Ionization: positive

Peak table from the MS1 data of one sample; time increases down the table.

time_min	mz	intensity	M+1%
14.73	655.392	2.8e1	-
14.73	229.145	2.3e1	-
14.74	243.883	8.3e1	-
14.74	293.230	5.8e1	-
14.74	260.235	4.1e1	-
14.75	236.162	4.4e1	-
14.75	265.179	4.0e1	-
14.76	736.482	4.9e1	-
14.76	276.232	3.1e1	-
14.77	326.231	5.7e1	-
14.77	672.419	4.1e1	-
14.77	432.251	3.9e1	-
14.77	242.959	2.9e1	-
14.77	255.225	2.8e1	-
14.78	140.994	3.0e1	-
14.79	615.396	6.8e1	-
14.79	754.497	2.6e1	-
14.80	649.399	3.2e1	-
14.80	757.450	3.2e1	-
14.80	507.179	3.2e1	-
14.82	781.537	3.2e1	-
14.82	271.279	2.5e1	-
14.83	117.959	2.7e1	-
14.83	284.909	2.5e1	-
14.84	712.450	3.7e1	-
14.84	145.953	3.6e1	-
14.84	381.234	3.5e1	-
14.84	383.253	3.1e1	-
14.84	756.540	3.0e1	-
14.85	633.413	5.5e1	-
14.85	631.389	2.9e1	-
14.85	102.090	2.4e1	-
14.86	605.108	3.7e1	-
14.87	284.906	3.8e1	-
14.88	229.139	3.7e1	-
14.88	649.406	2.6e1	-
14.90	715.183	2.7e1	-
14.90	713.437	2.4e1	-
14.91	494.317	3.3e1	-
14.91	927.234	2.3e1	-
14.92	752.486	6.5e1	-
14.92	507.179	4.1e1	-
14.92	773.487	2.8e1	-
14.92	757.452	2.7e1	76
14.92	186.979	2.7e1	-
14.93	337.162	8.7e1	-
14.93	339.154	4.7e1	-
14.93	506.190	2.6e1	-
14.93	354.327	8.2e1	-
14.93	608.275	7.1e1	-
14.93	613.468	2.9e1	-
14.94	245.876	5.3e1	-
14.94	223.990	2.3e1	-
14.95	338.166	3.0e1	-
14.95	785.461	2.4e1	-
14.96	609.264	9.4e1	-
14.96	281.241	6.9e1	-
14.96	578.261	2.7e1	-
14.96	355.332	2.4e1	-
14.97	781.535	3.4e1	-
14.97	774.488	3.0e1	-
14.97	737.471	2.8e1	-
14.97	264.235	2.7e1	-
14.97	245.221	2.7e1	-
14.98	615.412	5.7e1	-
14.98	712.440	4.6e1	48
14.98	605.109	3.1e1	-
14.98	112.515	2.9e1	-
14.98	991.545	3.9e1	-
14.98	705.445	3.9e1	-
14.98	367.330	3.4e1	-
14.98	759.565	3.0e1	-
14.98	745.449	2.5e1	-
14.99	625.050	8.0e1	-
14.99	704.252	6.4e1	-
14.99	628.284	2.5e1	-
15.00	1264.506	7.6e1	71
15.01	1264.522	7.9e1	68
15.01	385.337	5.0e1	-
15.01	681.194	4.6e1	-
15.01	668.240	2.4e1	-
15.02	708.248	4.7e1	-
15.02	672.410	4.6e1	-
15.02	627.265	4.6e1	-
15.02	1257.514	4.6e1	80
15.02	101.964	3.5e1	-
15.02	605.096	3.1e1	-
15.03	676.183	7.6e1	-
15.03	625.753	6.0e1	-
15.03	611.456	5.3e1	-
15.03	817.444	5.1e1	-
15.03	699.249	5.1e1	-
15.03	657.252	4.0e1	-
15.03	1279.489	3.1e1	89
15.03	737.254	2.9e1	-
15.03	781.549	2.7e1	-
15.03	610.259	2.6e1	-
15.03	631.394	2.5e1	-
15.03	339.155	2.4e1	-
15.03	133.974	2.4e1	-
15.04	796.512	9.5e1	57
15.04	624.547	9.5e1	-
15.04	689.269	7.7e1	-
15.04	505.182	7.6e1	-
15.04	701.252	5.9e1	-
15.04	719.249	5.3e1	57
15.04	726.271	3.4e1	-
15.04	229.141	3.4e1	-
15.04	501.345	3.3e1	-
15.04	737.269	3.2e1	66
15.04	698.254	2.8e1	-
15.04	742.258	2.4e1	-
15.04	1263.507	9.8e1	-
15.04	385.343	5.6e1	-
15.04	117.960	5.3e1	-
15.04	661.232	4.4e1	-
15.04	283.276	4.4e1	-
15.04	284.907	3.3e1	-
15.04	600.418	3.0e1	-
15.04	747.494	2.8e1	-
15.04	735.238	2.7e1	-
15.05	182.958	7.7e1	-
15.05	672.269	7.5e1	-
15.05	686.246	5.9e1	-
15.05	613.471	3.1e1	-
15.05	440.359	2.6e1	-
15.05	504.228	2.6e1	62
15.06	314.273	8.2e1	-
15.06	802.468	6.6e1	42
15.06	599.403	6.4e1	-
15.06	694.279	5.4e1	-
15.06	367.329	2.9e1	-
15.06	170.098	2.5e1	-
15.07	652.246	9.7e1	-
15.07	189.998	9.5e1	-
15.07	262.248	9.2e1	-
15.07	239.233	6.2e1	-
15.07	715.204	5.4e1	-
15.07	975.552	5.1e1	61
15.07	717.246	3.8e1	-
15.07	190.957	3.0e1	-
15.07	141.981	2.5e1	-
15.08	660.225	8.9e1	-
15.08	138.978	8.3e1	-
15.08	651.245	7.6e1	-
15.08	101.506	5.8e1	-
15.08	627.284	5.3e1	-
15.08	605.102	3.6e1	-
15.08	959.561	2.6e1	-
15.09	584.433	4.0e1	-
15.09	713.435	3.7e1	-
15.09	417.301	3.0e1	-
15.09	585.207	2.5e1	-
15.09	467.235	5.2e1	-
15.09	191.994	3.9e1	-
15.09	506.183	3.3e1	-
15.09	746.474	2.8e1	-
15.09	517.378	2.5e1	-
15.09	113.013	2.4e1	-
15.10	649.410	2.9e1	-
15.11	583.425	7.8e1	-
15.11	184.980	5.9e1	-
15.11	786.478	5.5e1	-
15.11	188.961	2.5e1	-
15.12	467.228	5.2e1	-
15.12	737.466	3.3e1	-
15.12	528.145	2.6e1	-
15.13	752.481	7.6e1	-
15.13	223.984	2.9e1	-
15.14	747.485	4.8e1	-
15.14	781.529	4.7e1	-
15.14	359.229	3.0e1	-
15.15	672.426	6.7e1	-
15.15	655.272	4.4e1	-
15.15	732.548	3.3e1	-
15.15	494.318	2.9e1	-
15.15	634.409	2.6e1	-
15.15	784.574	2.4e1	-
15.15	149.022	7.7e1	-
15.15	245.877	5.0e1	-
15.15	145.954	3.7e1	-
15.15	146.980	3.4e1	-
15.15	738.481	3.2e1	-
15.15	433.270	2.4e1	-
15.16	140.983	7.0e1	-
15.16	618.413	3.3e1	-
15.16	657.284	2.7e1	-
15.17	716.508	5.1e1	-
15.17	674.430	3.7e1	-
15.17	673.415	3.6e1	-
15.17	608.295	3.5e1	-
15.17	282.216	3.2e1	-
15.18	139.988	3.6e1	-
15.18	638.413	2.5e1	-
15.19	101.008	5.7e1	-
15.19	637.418	5.1e1	-
15.19	714.462	4.4e1	-
15.19	141.980	2.7e1	-
15.19	764.468	2.4e1	-
15.19	667.375	2.3e1	-
